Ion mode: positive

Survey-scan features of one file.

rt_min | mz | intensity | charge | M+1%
14.81 | 650.665 | 1.0e1 | - | -
14.82 | 506.260 | 2.1e1 | - | -
14.82 | 117.962 | 1.1e1 | - | -
14.82 | 609.630 | 7.9e0 | - | -
14.82 | 588.550 | 1.2e1 | - | -
14.82 | 564.583 | 8.9e0 | - | -
14.82 | 313.905 | 8.1e0 | - | -
14.82 | 287.904 | 5.1e0 | - | -
14.83 | 241.883 | 2.0e1 | - | -
14.83 | 550.537 | 1.3e1 | - | -
14.84 | 548.511 | 1.7e1 | - | -
14.84 | 100.956 | 1.1e1 | - | -
14.84 | 782.563 | 7.1e0 | - | -
14.85 | 282.280 | 2.9e1 | - | -
14.85 | 633.650 | 5.1e0 | - | -
14.86 | 101.510 | 2.1e1 | - | -
14.86 | 113.961 | 1.4e1 | - | -
14.87 | 506.464 | 1.4e1 | - | -
14.87 | 102.125 | 1.6e1 | - | -
14.87 | 543.205 | 1.2e1 | - | -
14.88 | 466.261 | 3.6e1 | - | -
14.88 | 271.103 | 1.8e1 | - | -
14.88 | 562.537 | 1.4e1 | - | -
14.88 | 113.520 | 6.1e0 | - | -
14.88 | 539.551 | 6.1e0 | - | -
14.88 | 341.900 | 4.9e0 | - | -
14.89 | 536.527 | 1.6e1 | - | -
14.89 | 158.965 | 1.4e1 | - | -
14.89 | 246.875 | 9.1e0 | - | -
14.89 | 113.971 | 9.1e0 | - | -
14.89 | 149.027 | 8.8e0 | - | -
14.90 | 541.206 | 3.2e1 | - | -
14.90 | 256.915 | 2.1e1 | - | -
14.90 | 165.988 | 2.1e1 | - | -
14.90 | 538.539 | 1.5e1 | - | -
14.91 | 507.273 | 2.0e1 | - | -
14.93 | 223.991 | 3.9e1 | - | -
14.93 | 138.980 | 1.9e1 | - | -
14.93 | 185.989 | 1.7e1 | - | -
14.93 | 146.989 | 1.1e1 | - | -
